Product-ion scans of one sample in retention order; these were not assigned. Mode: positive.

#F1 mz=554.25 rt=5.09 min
# m/z (Th)  Abund
452.14  10
500.21  28
501.21  12
504.21  14
518.22  31
519.23  12
536.23  34
537.24  25
538.25  12
554.24  100

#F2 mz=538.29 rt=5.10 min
# m/z (Th)  Abund
148.00  100
232.92  21
337.25  34
395.26  23
413.26  29
484.25  67
485.25  39
502.26  29
536.24  37
538.27  30

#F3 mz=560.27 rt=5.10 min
# m/z (Th)  Abund
137.54  13
271.37  14
353.22  15
457.15  15
499.08  14
500.23  14
510.51  14
558.32  22
558.35  15
560.26  100

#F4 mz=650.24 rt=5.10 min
# m/z (Th)  Abund
285.47  30
431.80  34
518.22  25
538.32  27
539.35  25
551.28  29
554.24  100
555.24  54
646.37  29
647.39  27

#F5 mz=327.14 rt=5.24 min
# m/z (Th)  Abund
149.06  90
176.94  79
205.37  87
216.07  100
252.92  87
259.90  75
260.92  90
263.41  80
269.93  84
289.39  87

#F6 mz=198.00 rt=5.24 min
# m/z (Th)  Abund
64.08  25
68.23  23
69.17  25
138.95  73
140.96  26
156.96  44
158.97  59
174.97  100
175.01  24
176.97  30

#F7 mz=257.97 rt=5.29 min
# m/z (Th)  Abund
119.05  36
140.07  38
198.92  72
200.93  36
211.09  36
213.07  39
229.03  51
230.93  48
234.94  100
255.96  39

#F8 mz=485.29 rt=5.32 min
# m/z (Th)  Abund
185.13  41
199.15  53
213.16  30
227.14  37
319.24  57
337.25  83
412.28  97
413.27  100
450.23  35
470.28  91

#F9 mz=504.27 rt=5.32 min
# m/z (Th)  Abund
235.13  17
301.89  18
404.23  24
440.25  25
442.27  20
461.29  23
468.24  24
486.25  49
504.26  100
504.34  18

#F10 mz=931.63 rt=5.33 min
# m/z (Th)  Abund
303.50  19
319.24  27
337.25  46
389.42  18
412.28  100
413.28  42
430.29  54
448.30  32
466.31  21
728.38  19

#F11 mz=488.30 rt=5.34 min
# m/z (Th)  Abund
200.14  5
227.14  5
412.29  7
413.27  17
450.23  6
470.29  16
471.31  5
472.28  6
482.06  6
488.30  100

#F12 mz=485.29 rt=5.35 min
# m/z (Th)  Abund
180.11  77
314.86  83
350.88  75
399.85  100
407.48  73
410.85  94
413.26  85
428.86  93
450.31  85
473.58  79

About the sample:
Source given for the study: Actinomyces
Acquired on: maXis
Dataset: ICBG Stuffs Upload
Repository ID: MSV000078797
